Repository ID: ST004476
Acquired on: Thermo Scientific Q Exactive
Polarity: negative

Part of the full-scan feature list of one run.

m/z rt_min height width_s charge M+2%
518.101 10.51 1.9e5 5 1 -
202.048 10.51 1.9e5 13 - -
262.069 10.51 1.5e5 18 - -
309.109 10.51 1.4e5 6 - -
221.066 10.51 5.3e5 5 1 -
173.057 10.51 3.1e5 5 1 -
125.900 10.51 1.9e5 13 - -
96.009 10.53 1.3e5 9 - -
187.097 10.53 8.4e5 6 - -
292.061 10.54 4.0e5 6 1 -
227.067 10.54 3.0e5 9 - -
124.053 10.55 3.4e5 2 - -
208.985 10.57 5.7e5 10 - -
200.020 10.57 2.4e5 6 - -
112.041 10.58 1.9e5 11 - -
209.949 10.58 1.6e5 6 - -
172.958 10.58 1.4e5 15 - -
129.032 10.58 1.1e5 3 - -
124.051 10.59 7.2e5 3 - -
352.055 10.59 1.5e5 6 - -
123.963 10.60 5.9e5 1 - -
72.993 10.60 2.8e5 13 - -
72.009 10.61 2.7e5 40 - -
241.012 10.62 4.4e5 5 1 -
83.025 10.62 4.0e5 12 - -
350.109 10.63 4.8e5 10 - -
307.093 10.63 1.6e5 6 1 -
171.066 10.64 1.7e5 14 - -
135.030 10.64 5.9e5 21 - -
119.976 10.64 4.5e5 4 - -
304.061 10.65 6.8e5 7 - -
109.041 10.66 2.5e5 17 - -
132.056 10.66 1.7e5 4 - -
91.030 10.66 1.5e5 2 - -
320.055 10.67 8.5e5 11 - -
165.040 10.67 4.3e5 13 1 -
324.050 10.68 2.0e5 4 1 -
93.035 10.68 1.4e5 30 - -
309.040 10.69 8.0e5 6 1 -
101.061 10.69 6.0e5 3 - -
